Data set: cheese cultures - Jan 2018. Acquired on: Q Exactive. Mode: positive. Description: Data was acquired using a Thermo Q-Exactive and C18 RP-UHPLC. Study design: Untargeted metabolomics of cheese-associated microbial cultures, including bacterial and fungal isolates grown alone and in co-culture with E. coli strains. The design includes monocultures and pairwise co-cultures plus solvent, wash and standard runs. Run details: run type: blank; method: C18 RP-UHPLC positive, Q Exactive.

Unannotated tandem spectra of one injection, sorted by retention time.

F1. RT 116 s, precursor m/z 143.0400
mz:56.965 ab:10
mz:70.013 ab:16
mz:79.018 ab:100
mz:84.960 ab:66
mz:88.023 ab:54
mz:97.008 ab:14
mz:102.013 ab:5
mz:102.970 ab:12
mz:120.024 ab:71
mz:120.981 ab:5

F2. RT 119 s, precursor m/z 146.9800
mz:64.928 ab:19
mz:97.008 ab:16
mz:105.954 ab:13
mz:122.019 ab:23
mz:123.023 ab:11
mz:123.964 ab:100
mz:124.015 ab:100
mz:128.951 ab:26
mz:142.026 ab:11
mz:146.981 ab:9

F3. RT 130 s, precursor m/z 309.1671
mz:80.948 ab:5
mz:213.982 ab:5
mz:227.059 ab:19
mz:245.069 ab:42
mz:263.081 ab:30
mz:309.166 ab:100

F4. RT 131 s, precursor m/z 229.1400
mz:127.937 ab:4
mz:229.141 ab:100

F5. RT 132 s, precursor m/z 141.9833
mz:56.965 ab:8
mz:70.013 ab:17
mz:72.937 ab:4
mz:79.018 ab:100
mz:88.023 ab:51
mz:113.964 ab:4
mz:118.967 ab:9
mz:120.023 ab:5

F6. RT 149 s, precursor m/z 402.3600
mz:242.871 ab:3
mz:283.262 ab:100
mz:284.267 ab:11
mz:338.804 ab:7
mz:402.356 ab:22

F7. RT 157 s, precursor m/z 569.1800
mz:268.849 ab:10
mz:269.857 ab:8
mz:270.865 ab:56
mz:284.845 ab:25
mz:286.861 ab:100
mz:287.863 ab:7
mz:293.882 ab:10
mz:302.856 ab:39
mz:307.860 ab:8
mz:487.126 ab:13

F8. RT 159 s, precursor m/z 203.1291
mz:72.937 ab:8
mz:113.964 ab:100
mz:131.974 ab:46
mz:154.990 ab:17

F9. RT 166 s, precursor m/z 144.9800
mz:62.929 ab:16
mz:103.955 ab:11
mz:121.966 ab:100
mz:144.982 ab:12

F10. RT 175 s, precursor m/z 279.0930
mz:65.978 ab:2
mz:201.046 ab:3
mz:204.044 ab:5
mz:219.057 ab:24
mz:279.093 ab:100

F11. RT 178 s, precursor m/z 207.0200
mz:115.964 ab:100
mz:116.973 ab:4
mz:133.975 ab:35
mz:156.991 ab:11
mz:165.114 ab:5
mz:165.991 ab:8
mz:184.001 ab:13

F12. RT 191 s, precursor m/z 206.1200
mz:58.066 ab:3
mz:115.964 ab:100
mz:116.972 ab:4
mz:133.975 ab:33
mz:156.991 ab:10
mz:165.114 ab:5
mz:165.991 ab:8
mz:184.002 ab:14

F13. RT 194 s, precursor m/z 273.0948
mz:139.126 ab:5
mz:241.865 ab:6
mz:273.094 ab:100

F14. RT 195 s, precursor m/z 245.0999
mz:64.978 ab:5
mz:162.103 ab:6
mz:163.098 ab:5
mz:180.955 ab:7
mz:203.094 ab:5
mz:204.074 ab:11
mz:204.112 ab:6
mz:245.099 ab:100

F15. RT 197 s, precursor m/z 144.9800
mz:62.929 ab:16
mz:103.955 ab:11
mz:121.966 ab:100
mz:144.982 ab:12

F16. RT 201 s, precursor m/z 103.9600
mz:59.061 ab:100
mz:60.064 ab:43
mz:60.081 ab:71
mz:62.930 ab:62
mz:75.100 ab:49
mz:89.090 ab:53
mz:92.913 ab:44
mz:102.124 ab:45

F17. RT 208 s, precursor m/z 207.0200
mz:115.964 ab:100
mz:116.973 ab:3
mz:133.974 ab:35
mz:156.990 ab:11
mz:165.113 ab:7
mz:165.991 ab:7
mz:184.001 ab:12

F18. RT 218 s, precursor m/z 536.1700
mz:73.047 ab:11
mz:91.057 ab:23
mz:149.045 ab:15
mz:167.055 ab:44
mz:281.050 ab:10
mz:299.061 ab:100
mz:300.061 ab:16
mz:344.975 ab:11
mz:359.028 ab:9
mz:415.037 ab:8

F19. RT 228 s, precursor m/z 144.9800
mz:62.929 ab:17
mz:103.955 ab:12
mz:121.966 ab:100
mz:144.982 ab:13

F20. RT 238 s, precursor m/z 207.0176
mz:115.964 ab:100
mz:116.973 ab:3
mz:133.975 ab:35
mz:156.991 ab:11
mz:165.113 ab:6
mz:165.991 ab:6
mz:184.001 ab:13

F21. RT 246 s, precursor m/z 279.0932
mz:62.982 ab:4
mz:90.977 ab:18
mz:98.113 ab:4
mz:133.913 ab:4
mz:219.057 ab:22
mz:279.093 ab:100

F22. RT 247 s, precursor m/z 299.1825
mz:53.947 ab:2
mz:56.921 ab:2
mz:90.977 ab:2
mz:124.126 ab:2
mz:162.997 ab:14
mz:185.995 ab:2
mz:193.109 ab:2
mz:253.177 ab:11
mz:299.182 ab:100

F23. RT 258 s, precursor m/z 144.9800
mz:62.929 ab:17
mz:103.955 ab:12
mz:121.966 ab:100
mz:144.982 ab:12

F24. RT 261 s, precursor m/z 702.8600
mz:90.977 ab:55
mz:158.964 ab:47
mz:200.054 ab:6
mz:222.055 ab:6
mz:226.952 ab:100
mz:247.122 ab:7
mz:362.927 ab:13
mz:441.524 ab:5

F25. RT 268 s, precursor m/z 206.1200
mz:115.964 ab:100
mz:116.972 ab:3
mz:133.975 ab:35
mz:156.991 ab:12
mz:165.114 ab:5
mz:165.991 ab:8
mz:184.001 ab:13
mz:206.117 ab:4

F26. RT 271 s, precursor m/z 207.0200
mz:115.964 ab:100
mz:116.973 ab:4
mz:133.975 ab:33
mz:156.991 ab:11
mz:165.113 ab:5
mz:165.991 ab:7
mz:184.001 ab:13

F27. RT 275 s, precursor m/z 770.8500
mz:90.977 ab:39
mz:157.824 ab:7
mz:158.964 ab:36
mz:182.777 ab:8
mz:217.134 ab:7
mz:226.952 ab:100
mz:244.998 ab:7
mz:347.972 ab:8
mz:407.137 ab:7
mz:541.746 ab:8

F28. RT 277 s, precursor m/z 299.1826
mz:55.034 ab:1
mz:69.087 ab:2
mz:90.976 ab:2
mz:162.998 ab:14
mz:253.178 ab:9
mz:255.133 ab:3
mz:299.182 ab:100

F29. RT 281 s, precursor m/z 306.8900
mz:62.982 ab:3
mz:69.070 ab:3
mz:90.977 ab:100
mz:97.101 ab:3
mz:158.907 ab:4
mz:167.994 ab:23
mz:170.030 ab:30

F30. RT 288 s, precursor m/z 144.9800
mz:62.929 ab:17
mz:103.955 ab:12
mz:121.966 ab:100
mz:144.982 ab:13

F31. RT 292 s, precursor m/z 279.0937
mz:74.011 ab:4
mz:90.977 ab:10
mz:133.153 ab:5
mz:144.002 ab:6
mz:219.057 ab:30
mz:248.952 ab:5
mz:279.093 ab:100

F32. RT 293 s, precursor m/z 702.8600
mz:90.977 ab:68
mz:158.964 ab:60
mz:226.952 ab:100
mz:249.127 ab:4
mz:362.925 ab:14
mz:383.051 ab:4

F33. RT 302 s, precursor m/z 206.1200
mz:58.066 ab:3
mz:115.964 ab:100
mz:116.972 ab:4
mz:133.975 ab:34
mz:156.991 ab:12
mz:165.113 ab:4
mz:165.991 ab:8
mz:184.001 ab:15
mz:206.117 ab:4

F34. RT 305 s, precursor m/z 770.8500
mz:56.990 ab:6
mz:90.977 ab:52
mz:136.148 ab:6
mz:158.964 ab:64
mz:226.951 ab:100
mz:294.940 ab:12
mz:325.915 ab:7
mz:362.931 ab:18
mz:592.743 ab:7
mz:679.757 ab:7

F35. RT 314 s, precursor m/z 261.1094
mz:53.929 ab:14
mz:56.073 ab:11
mz:58.066 ab:12
mz:261.105 ab:100

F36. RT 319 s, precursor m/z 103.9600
mz:51.929 ab:14
mz:59.061 ab:100
mz:60.064 ab:25
mz:62.930 ab:24
mz:66.898 ab:16

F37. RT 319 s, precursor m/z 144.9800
mz:62.929 ab:18
mz:103.955 ab:11
mz:121.966 ab:100
mz:144.982 ab:13

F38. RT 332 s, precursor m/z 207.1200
mz:115.964 ab:100
mz:116.973 ab:5
mz:133.975 ab:33
mz:156.991 ab:10
mz:165.113 ab:7
mz:165.991 ab:6
mz:184.001 ab:11
mz:207.124 ab:6

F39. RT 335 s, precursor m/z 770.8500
mz:90.977 ab:55
mz:157.011 ab:4
mz:158.964 ab:59
mz:215.820 ab:4
mz:226.951 ab:100
mz:234.054 ab:4
mz:294.940 ab:5
mz:362.927 ab:9
mz:380.154 ab:4
mz:419.920 ab:4

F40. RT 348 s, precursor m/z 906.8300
mz:90.977 ab:39
mz:158.964 ab:49
mz:226.951 ab:100
mz:362.927 ab:15
mz:430.913 ab:8

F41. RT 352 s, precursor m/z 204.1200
mz:72.937 ab:7
mz:112.967 ab:5
mz:113.964 ab:100
mz:122.071 ab:4
mz:131.974 ab:46
mz:154.990 ab:17
mz:163.098 ab:4
mz:187.098 ab:3

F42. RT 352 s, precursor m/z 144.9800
mz:62.929 ab:18
mz:103.956 ab:11
mz:121.966 ab:100
mz:144.982 ab:12

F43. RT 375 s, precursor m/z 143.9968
mz:56.965 ab:14
mz:70.013 ab:22
mz:79.018 ab:100
mz:81.014 ab:3
mz:84.960 ab:9
mz:88.023 ab:41
mz:120.024 ab:4
mz:121.966 ab:7
mz:122.019 ab:21

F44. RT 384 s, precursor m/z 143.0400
mz:56.965 ab:10
mz:70.013 ab:21
mz:79.018 ab:100
mz:84.960 ab:9
mz:88.023 ab:44
mz:97.008 ab:4
mz:120.024 ab:22

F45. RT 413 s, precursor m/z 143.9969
mz:78.997 ab:4
mz:79.018 ab:6
mz:84.960 ab:100
mz:97.008 ab:17
mz:102.013 ab:4
mz:102.970 ab:19
mz:120.024 ab:51
mz:120.981 ab:7
mz:121.966 ab:5
mz:122.019 ab:83

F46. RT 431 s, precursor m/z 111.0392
mz:56.965 ab:36
mz:70.942 ab:100
mz:70.958 ab:31
mz:79.018 ab:48
mz:87.004 ab:64
mz:88.004 ab:33
mz:88.023 ab:32
mz:88.952 ab:34
mz:88.969 ab:18
mz:97.010 ab:23

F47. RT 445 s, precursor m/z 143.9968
mz:84.960 ab:100
mz:97.008 ab:13
mz:102.970 ab:19
mz:120.024 ab:45
mz:120.981 ab:8
mz:121.966 ab:5
mz:122.019 ab:73

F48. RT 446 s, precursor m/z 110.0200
mz:56.965 ab:8
mz:72.937 ab:5
mz:77.999 ab:9
mz:79.018 ab:8
mz:87.004 ab:100
mz:88.004 ab:9
mz:88.023 ab:6
mz:96.009 ab:12
mz:97.009 ab:7

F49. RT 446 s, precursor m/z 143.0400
mz:78.997 ab:4
mz:79.018 ab:14
mz:84.960 ab:87
mz:88.023 ab:8
mz:97.008 ab:18
mz:102.013 ab:8
mz:102.970 ab:15
mz:120.024 ab:100
mz:120.981 ab:6
mz:143.039 ab:3

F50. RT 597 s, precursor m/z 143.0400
mz:56.965 ab:5
mz:70.013 ab:7
mz:79.018 ab:47
mz:84.960 ab:89
mz:88.023 ab:26
mz:97.008 ab:19
mz:102.013 ab:7
mz:102.970 ab:17
mz:120.024 ab:100
mz:120.981 ab:5

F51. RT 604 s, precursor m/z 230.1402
mz:70.900 ab:4
mz:84.960 ab:7
mz:107.049 ab:7
mz:148.087 ab:21
mz:171.984 ab:5
mz:230.140 ab:100

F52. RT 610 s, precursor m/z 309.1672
mz:96.922 ab:4
mz:158.931 ab:4
mz:163.073 ab:5
mz:245.069 ab:54
mz:263.081 ab:29
mz:268.084 ab:6
mz:309.166 ab:100

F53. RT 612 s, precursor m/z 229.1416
mz:54.027 ab:2
mz:59.927 ab:3
mz:137.054 ab:3
mz:194.997 ab:3
mz:229.141 ab:100

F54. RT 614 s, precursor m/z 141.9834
mz:56.965 ab:9
mz:59.931 ab:4
mz:70.013 ab:17
mz:72.937 ab:7
mz:79.018 ab:100
mz:88.023 ab:51
mz:90.948 ab:3
mz:113.964 ab:7
mz:118.967 ab:19
mz:120.023 ab:4

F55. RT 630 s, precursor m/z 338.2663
mz:59.985 ab:6
mz:71.086 ab:6
mz:80.948 ab:7
mz:90.977 ab:10
mz:95.086 ab:7
mz:115.874 ab:7
mz:150.869 ab:6
mz:187.007 ab:7
mz:232.839 ab:8
mz:338.267 ab:100

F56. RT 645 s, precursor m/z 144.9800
mz:62.929 ab:18
mz:103.956 ab:12
mz:121.966 ab:100
mz:144.982 ab:13

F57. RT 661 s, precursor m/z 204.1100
mz:72.937 ab:6
mz:113.964 ab:100
mz:122.071 ab:3
mz:131.974 ab:46
mz:154.990 ab:18
mz:162.102 ab:5
mz:163.098 ab:7
mz:187.098 ab:5
mz:204.113 ab:13

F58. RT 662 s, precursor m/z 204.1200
mz:72.937 ab:6
mz:113.964 ab:100
mz:122.071 ab:4
mz:131.974 ab:49
mz:154.990 ab:18
mz:162.103 ab:6
mz:163.098 ab:10
mz:187.098 ab:8

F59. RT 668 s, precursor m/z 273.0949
mz:59.970 ab:4
mz:64.978 ab:3
mz:85.963 ab:4
mz:117.942 ab:4
mz:136.125 ab:4
mz:138.817 ab:4
mz:150.066 ab:5
mz:156.042 ab:6
mz:273.095 ab:100

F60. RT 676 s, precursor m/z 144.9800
mz:62.929 ab:18
mz:103.955 ab:11
mz:121.966 ab:100
mz:144.982 ab:13

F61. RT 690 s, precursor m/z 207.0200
mz:115.964 ab:100
mz:116.973 ab:4
mz:133.975 ab:34
mz:156.991 ab:11
mz:165.113 ab:5
mz:165.991 ab:8
mz:184.001 ab:12

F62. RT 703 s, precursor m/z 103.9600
mz:59.061 ab:100
mz:60.081 ab:44
mz:62.930 ab:51
mz:75.100 ab:55

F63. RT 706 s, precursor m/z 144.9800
mz:62.929 ab:17
mz:103.955 ab:13
mz:121.966 ab:100
mz:144.982 ab:12

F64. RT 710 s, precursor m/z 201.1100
mz:64.978 ab:48
mz:74.097 ab:36
mz:90.977 ab:100
mz:91.980 ab:24
mz:117.959 ab:42
mz:158.154 ab:24
mz:159.158 ab:84
mz:167.030 ab:24
mz:183.112 ab:23

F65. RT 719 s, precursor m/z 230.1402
mz:58.065 ab:5
mz:70.973 ab:4
mz:118.949 ab:7
mz:119.957 ab:5
mz:136.960 ab:8
mz:148.087 ab:16
mz:149.071 ab:5
mz:165.963 ab:8
mz:189.114 ab:6
mz:230.142 ab:100

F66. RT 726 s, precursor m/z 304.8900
mz:64.978 ab:3
mz:90.977 ab:100
mz:167.993 ab:3
mz:170.030 ab:12
mz:222.975 ab:4

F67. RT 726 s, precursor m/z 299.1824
mz:90.977 ab:3
mz:162.998 ab:12
mz:253.177 ab:5
mz:299.183 ab:100

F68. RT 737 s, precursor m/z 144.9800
mz:62.929 ab:18
mz:103.955 ab:12
mz:121.966 ab:100
mz:144.982 ab:13

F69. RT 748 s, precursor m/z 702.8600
mz:90.949 ab:5
mz:90.977 ab:52
mz:127.902 ab:5
mz:158.964 ab:51
mz:201.235 ab:6
mz:226.952 ab:100
mz:227.955 ab:7
mz:255.956 ab:5
mz:487.043 ab:5
mz:633.148 ab:6

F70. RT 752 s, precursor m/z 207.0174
mz:115.964 ab:100
mz:116.972 ab:5
mz:133.975 ab:36
mz:156.991 ab:11
mz:165.113 ab:5
mz:165.991 ab:8
mz:184.001 ab:13

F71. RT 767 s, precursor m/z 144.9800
mz:62.929 ab:17
mz:103.955 ab:11
mz:121.966 ab:100
mz:144.982 ab:12

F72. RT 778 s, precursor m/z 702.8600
mz:64.978 ab:4
mz:90.977 ab:64
mz:158.964 ab:52
mz:226.951 ab:100
mz:349.071 ab:3
mz:362.924 ab:7
mz:386.672 ab:4
mz:438.710 ab:4
mz:514.419 ab:3
mz:544.639 ab:3

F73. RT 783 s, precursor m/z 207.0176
mz:115.964 ab:100
mz:116.973 ab:3
mz:133.974 ab:34
mz:156.991 ab:10
mz:165.113 ab:6
mz:165.991 ab:8
mz:184.001 ab:13

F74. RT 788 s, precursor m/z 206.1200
mz:58.066 ab:3
mz:115.964 ab:100
mz:116.053 ab:4
mz:116.972 ab:3
mz:133.975 ab:32
mz:156.991 ab:10
mz:165.114 ab:5
mz:165.991 ab:9
mz:184.001 ab:13
mz:206.118 ab:6

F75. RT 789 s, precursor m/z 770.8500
mz:90.977 ab:56
mz:158.964 ab:52
mz:226.951 ab:100
mz:294.937 ab:5
mz:341.747 ab:5
mz:362.927 ab:9

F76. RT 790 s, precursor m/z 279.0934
mz:61.898 ab:4
mz:90.977 ab:25
mz:117.025 ab:5
mz:125.923 ab:4
mz:140.106 ab:5
mz:144.003 ab:6
mz:219.056 ab:19
mz:243.213 ab:5
mz:279.093 ab:100

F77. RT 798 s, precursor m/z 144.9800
mz:62.929 ab:19
mz:103.955 ab:12
mz:121.966 ab:100
mz:144.982 ab:12

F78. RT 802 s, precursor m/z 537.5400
mz:64.978 ab:5
mz:79.874 ab:3
mz:96.066 ab:3
mz:135.142 ab:4
mz:158.965 ab:4
mz:225.205 ab:4
mz:281.295 ab:31
mz:282.278 ab:100
mz:283.283 ab:8
mz:299.306 ab:27

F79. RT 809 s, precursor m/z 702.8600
mz:90.977 ab:62
mz:158.964 ab:62
mz:226.951 ab:100
mz:294.938 ab:5
mz:362.930 ab:5
mz:443.527 ab:3
mz:554.596 ab:3

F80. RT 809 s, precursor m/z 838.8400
mz:52.981 ab:6
mz:77.026 ab:5
mz:90.977 ab:36
mz:95.934 ab:5
mz:158.964 ab:59
mz:226.952 ab:100
mz:362.925 ab:10
mz:454.558 ab:7

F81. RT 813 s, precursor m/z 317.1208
mz:90.976 ab:10
mz:106.087 ab:6
mz:193.950 ab:6
mz:317.120 ab:100

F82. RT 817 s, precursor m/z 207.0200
mz:115.964 ab:100
mz:116.973 ab:5
mz:133.975 ab:37
mz:156.991 ab:10
mz:165.114 ab:7
mz:165.991 ab:6
mz:184.001 ab:13

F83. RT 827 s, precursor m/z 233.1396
mz:109.076 ab:18
mz:124.087 ab:24
mz:150.102 ab:24
mz:174.103 ab:50
mz:175.085 ab:17
mz:191.091 ab:24
mz:191.129 ab:31
mz:192.110 ab:19
mz:216.114 ab:18
mz:233.142 ab:100

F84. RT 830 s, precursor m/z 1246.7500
mz:90.977 ab:41
mz:158.964 ab:39
mz:223.013 ab:7
mz:226.951 ab:100
mz:340.698 ab:7
mz:342.182 ab:9
mz:362.925 ab:11
mz:496.260 ab:7
mz:630.689 ab:7
mz:867.467 ab:8

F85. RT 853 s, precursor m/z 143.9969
mz:56.965 ab:13
mz:70.013 ab:24
mz:79.018 ab:100
mz:84.960 ab:7
mz:88.023 ab:38
mz:121.966 ab:6
mz:122.019 ab:13

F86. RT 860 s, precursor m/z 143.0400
mz:56.965 ab:10
mz:70.013 ab:24
mz:79.018 ab:100
mz:84.960 ab:6
mz:88.023 ab:38
mz:120.024 ab:9

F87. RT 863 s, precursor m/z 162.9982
mz:82.014 ab:14
mz:84.960 ab:6
mz:100.024 ab:100
mz:116.966 ab:11
mz:118.035 ab:32
mz:121.958 ab:13
mz:123.040 ab:9
mz:139.982 ab:26
mz:140.030 ab:51
mz:140.972 ab:7

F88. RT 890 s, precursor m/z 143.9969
mz:78.997 ab:4
mz:79.018 ab:5
mz:84.960 ab:100
mz:97.008 ab:17
mz:102.013 ab:4
mz:102.970 ab:19
mz:120.024 ab:56
mz:120.981 ab:6
mz:121.966 ab:5
mz:122.019 ab:82

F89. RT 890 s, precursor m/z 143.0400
mz:78.997 ab:5
mz:79.018 ab:13
mz:84.960 ab:78
mz:88.023 ab:6
mz:97.008 ab:19
mz:102.013 ab:8
mz:102.970 ab:17
mz:120.024 ab:100
mz:120.981 ab:6
mz:143.040 ab:3
